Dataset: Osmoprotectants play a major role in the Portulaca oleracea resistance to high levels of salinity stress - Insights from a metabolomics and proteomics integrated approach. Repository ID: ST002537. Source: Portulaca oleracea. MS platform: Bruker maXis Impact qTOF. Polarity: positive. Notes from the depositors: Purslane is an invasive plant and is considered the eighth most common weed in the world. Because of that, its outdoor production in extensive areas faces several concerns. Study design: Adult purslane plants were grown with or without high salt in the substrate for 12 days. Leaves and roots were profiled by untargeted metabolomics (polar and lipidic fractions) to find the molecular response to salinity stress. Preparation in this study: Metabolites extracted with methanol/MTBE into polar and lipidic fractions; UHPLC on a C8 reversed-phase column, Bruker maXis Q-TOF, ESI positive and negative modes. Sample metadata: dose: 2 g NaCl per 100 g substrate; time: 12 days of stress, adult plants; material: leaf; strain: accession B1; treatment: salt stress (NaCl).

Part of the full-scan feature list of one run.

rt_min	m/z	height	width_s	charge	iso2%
2.52	1572.044	2.4e3	5	1	70
2.52	335.258	2.0e3	6	-	-
2.52	797.516	1.5e5	7	1	14
2.52	445.367	2.4e4	6	1	-
2.52	865.502	3.1e3	6	1	27
2.52	721.499	2.6e3	7	1	-
2.52	933.489	1.5e3	6	1	-
2.53	816.495	4.7e3	7	-	-
2.53	549.487	3.3e3	7	-	-
2.53	738.529	2.1e3	6	-	-
2.53	728.520	2.0e3	6	1	-
2.54	485.359	1.1e4	7	1	10
2.54	463.378	1.7e3	9	-	-
2.55	501.334	6.0e3	7	1	18
2.56	415.358	1.7e3	7	-	-
2.59	937.584	6.0e3	6	1	28
2.59	932.629	5.1e3	7	1	23
2.63	964.603	3.2e3	7	1	-
2.63	469.328	2.7e3	23	-	-
2.65	569.431	1.2e4	8	-	-
2.65	958.645	3.8e3	8	1	34
2.65	613.386	2.7e3	8	-	-
2.66	963.599	4.9e3	8	-	-
2.67	568.427	2.4e4	8	-	-
2.68	570.435	3.2e3	9	1	-
2.70	597.411	4.0e3	8	1	-
2.70	580.456	2.2e3	7	-	-
2.71	585.411	7.8e3	7	1	-
2.71	383.367	6.1e3	7	1	-
2.72	395.367	2.4e3	7	-	-
2.72	575.503	1.6e3	13	-	-
2.72	738.505	6.5e3	7	1	-
2.72	285.278	1.7e3	6	-	-
2.73	601.386	5.7e3	7	1	-
2.73	690.505	4.6e3	8	1	-
2.73	340.357	2.7e3	7	-	-
2.76	723.515	5.2e3	7	1	-
2.76	745.497	2.3e3	7	1	-
2.77	551.503	6.3e3	7	1	-
2.77	1194.816	3.8e3	7	1	35
2.77	780.552	5.5e4	8	1	17
2.77	740.542	4.9e3	7	1	-
2.77	803.538	2.2e3	8	-	-
2.78	366.373	3.9e3	7	-	-
2.79	1215.743	1.6e3	8	1	53
2.80	742.540	1.7e3	11	1	-
2.81	802.536	3.9e3	12	-	-
2.81	311.294	2.5e3	7	1	-
2.82	716.522	4.2e3	11	1	-
2.82	704.520	2.0e3	8	-	-
2.86	799.532	5.6e4	7	1	17
2.86	815.505	2.3e4	7	1	21
2.86	766.558	2.3e3	8	1	44
2.86	749.531	2.0e3	8	1	-
2.87	794.576	3.6e4	7	1	18
2.87	615.496	4.0e3	7	1	-
2.87	445.367	3.9e3	10	1	-
2.88	577.517	3.0e3	6	1	-
2.91	730.537	1.9e3	9	-	-
2.92	940.603	3.7e3	7	1	-
2.92	615.401	2.4e4	8	-	-
2.92	617.404	3.6e3	8	1	-
2.92	399.389	2.4e3	6	-	-
2.93	599.428	4.1e4	8	1	11
2.93	1175.865	5.5e3	6	1	36
2.93	934.644	5.0e3	7	1	26
2.94	594.472	1.4e4	8	1	11
2.94	939.599	6.5e3	7	-	-
2.95	397.383	3.7e4	8	1	-
2.95	616.405	1.1e4	8	-	-
2.95	667.414	1.8e3	7	-	-
2.96	1045.802	3.0e3	4	1	35
2.99	471.372	1.9e3	8	-	-
3.01	1015.753	1.5e3	7	1	-
3.02	447.382	2.4e3	7	-	-
3.02	469.365	2.6e4	7	1	-
3.02	915.739	4.2e3	6	1	30
3.03	429.373	7.1e4	7	1	-
3.03	485.339	1.5e4	7	1	17
3.06	714.505	5.4e3	8	1	-
3.10	914.508	1.6e3	6	-	-
3.12	756.553	5.7e4	9	1	13
3.12	740.521	9.2e3	7	1	15
3.12	453.335	3.0e3	7	1	-
3.12	431.352	4.5e4	7	1	6
3.13	778.535	3.6e3	10	1	-
3.13	485.302	2.8e3	45	1	-
3.13	409.382	1.7e3	13	-	-
3.17	782.568	7.9e4	10	1	15
3.17	692.521	2.0e3	8	1	-
3.17	451.357	1.6e3	7	-	-
3.18	960.660	5.1e3	9	-	-
3.18	471.795	2.4e3	5	-	-
3.18	489.806	2.0e3	12	-	-
3.18	617.417	1.5e3	6	-	-
3.19	965.615	7.0e3	8	1	22
3.19	601.443	2.5e3	8	-	-
3.19	776.535	2.0e3	9	1	-
3.21	804.551	5.0e3	12	1	-
3.21	961.662	3.0e3	8	1	-
